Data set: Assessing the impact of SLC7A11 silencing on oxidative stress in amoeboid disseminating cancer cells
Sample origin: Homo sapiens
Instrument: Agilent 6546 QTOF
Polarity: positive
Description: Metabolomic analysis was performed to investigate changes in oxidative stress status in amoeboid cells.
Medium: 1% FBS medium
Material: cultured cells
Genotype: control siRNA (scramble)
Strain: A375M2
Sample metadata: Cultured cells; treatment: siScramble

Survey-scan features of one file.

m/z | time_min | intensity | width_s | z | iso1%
1062.694 | 11.40 | 1.1e4 | 6 | - | -
1061.112 | 11.40 | 7.3e3 | 7 | - | -
1062.937 | 11.40 | 6.6e3 | 7 | - | -
1066.606 | 11.40 | 5.9e3 | 7 | - | -
1157.392 | 11.40 | 5.8e3 | 6 | - | -
1060.861 | 11.40 | 5.7e3 | 8 | - | -
1157.569 | 11.40 | 5.5e3 | 14 | - | -
1061.187 | 11.40 | 5.3e3 | 7 | - | -
284.137 | 11.41 | 1.7e4 | 6 | - | -
132.080 | 11.41 | 7.6e3 | 4 | - | -
1061.033 | 11.41 | 6.5e3 | 6 | - | -
118.064 | 11.41 | 5.9e3 | 4 | - | -
1022.077 | 11.41 | 5.4e3 | 6 | - | -
109.942 | 11.43 | 7.7e3 | 37 | - | -
110.008 | 11.43 | 5.9e3 | 14 | - | -
1112.816 | 11.43 | 5.3e3 | 7 | - | -
218.888 | 11.45 | 1.2e4 | 32 | - | -
126.936 | 11.45 | 9.4e3 | 28 | - | -
398.873 | 11.45 | 7.1e3 | 23 | - | -
218.909 | 11.45 | 6.0e3 | 24 | - | -
386.989 | 11.45 | 5.9e3 | 5 | - | -
278.904 | 11.45 | 5.3e3 | 10 | - | -
180.929 | 11.46 | 2.0e4 | 43 | - | -
258.880 | 11.46 | 1.1e4 | 15 | - | -
136.930 | 11.46 | 8.7e3 | 31 | - | -
604.789 | 11.46 | 8.5e3 | 31 | - | -
326.867 | 11.46 | 6.5e3 | 13 | - | -
352.932 | 11.46 | 5.4e3 | 12 | - | -
566.842 | 11.48 | 2.2e4 | 11 | - | -
456.824 | 11.48 | 1.4e4 | 12 | - | -
450.808 | 11.48 | 1.3e4 | 17 | - | -
372.869 | 11.48 | 1.1e4 | 12 | - | -
626.769 | 11.48 | 9.5e3 | 14 | - | -
304.885 | 11.48 | 8.5e3 | 21 | - | -
282.891 | 11.48 | 8.4e3 | 31 | - | -
632.786 | 11.48 | 8.0e3 | 34 | - | -
414.839 | 11.48 | 8.0e3 | 16 | - | -
394.850 | 11.48 | 7.7e3 | 15 | - | -
648.751 | 11.48 | 7.6e3 | 12 | - | -
252.864 | 11.48 | 6.7e3 | 10 | - | -
654.766 | 11.48 | 6.2e3 | 13 | - | -
264.897 | 11.50 | 9.7e3 | 9 | - | -
610.803 | 11.50 | 8.2e3 | 44 | - | -
200.928 | 11.50 | 6.7e3 | 29 | - | -
320.850 | 11.50 | 6.4e3 | 17 | - | -
478.806 | 11.50 | 5.6e3 | 16 | - | -
670.733 | 11.50 | 5.2e3 | 7 | - | -
229.140 | 11.50 | 5.2e3 | 8 | - | -
462.840 | 11.50 | 5.2e3 | 8 | - | -
472.789 | 11.50 | 5.1e3 | 10 | - | -
396.896 | 11.51 | 7.5e3 | 16 | - | -
410.817 | 11.51 | 5.9e3 | 11 | - | -
332.125 | 11.53 | 1.9e4 | 5 | - | -
374.903 | 11.53 | 1.4e4 | 128 | - | -
574.029 | 11.53 | 1.1e4 | 5 | - | -
218.047 | 11.53 | 9.1e3 | 6 | - | -
249.155 | 11.53 | 6.3e3 | 16 | - | -
440.858 | 11.53 | 6.2e3 | 26 | - | -
116.088 | 11.53 | 6.1e3 | 24 | - | -
596.008 | 11.53 | 5.7e3 | 5 | - | -
396.885 | 11.53 | 5.6e3 | 16 | - | -
287.067 | 11.55 | 2.4e4 | 5 | - | -
445.361 | 11.55 | 1.9e4 | 5 | - | -
155.080 | 11.55 | 1.6e4 | 6 | - | -
235.073 | 11.55 | 1.5e4 | 6 | - | -
398.075 | 11.55 | 1.5e4 | 7 | - | -
169.096 | 11.55 | 8.8e3 | 5 | - | -
741.214 | 11.55 | 7.7e3 | 4 | - | -
295.069 | 11.55 | 6.4e3 | 4 | - | -
224.905 | 11.55 | 5.3e3 | 9 | - | -
240.148 | 11.58 | 1.9e4 | 5 | - | -
132.080 | 11.60 | 1.6e4 | 6 | - | -
103.053 | 11.60 | 1.1e4 | 5 | - | -
146.059 | 11.60 | 1.1e4 | 5 | - | -
158.083 | 11.60 | 1.0e4 | 4 | - | -
117.056 | 11.60 | 7.6e3 | 5 | - | -
505.041 | 11.60 | 6.9e3 | 4 | - | -
313.114 | 11.61 | 2.4e4 | 6 | - | -
130.064 | 11.61 | 1.3e4 | 6 | - | -
144.080 | 11.61 | 8.1e3 | 4 | - | -
104.049 | 11.61 | 6.0e3 | 4 | - | -
180.064 | 11.70 | 7.2e3 | 4 | - | -
984.696 | 11.71 | 5.4e3 | 8 | - | -
1022.637 | 11.71 | 5.2e3 | 6 | - | -
1073.366 | 11.73 | 8.6e3 | 9 | - | -
912.219 | 11.73 | 8.4e3 | 5 | - | -
910.451 | 11.73 | 7.9e3 | 5 | - | -
1168.758 | 11.73 | 7.8e3 | 8 | - | -
845.557 | 11.73 | 7.4e3 | 4 | - | -
1073.618 | 11.73 | 6.6e3 | 10 | - | -
1075.981 | 11.73 | 6.1e3 | 6 | - | -
1071.364 | 11.75 | 1.0e4 | 14 | - | -
1073.287 | 11.75 | 9.3e3 | 10 | - | -
1073.199 | 11.75 | 8.5e3 | 13 | - | -
1170.754 | 11.75 | 8.4e3 | 10 | - | -
910.603 | 11.75 | 7.7e3 | 6 | - | -
992.488 | 11.75 | 7.2e3 | 5 | - | -
1074.856 | 11.75 | 7.1e3 | 8 | - | -
1071.614 | 11.75 | 6.9e3 | 8 | - | -
922.018 | 11.75 | 6.2e3 | 8 | - | -
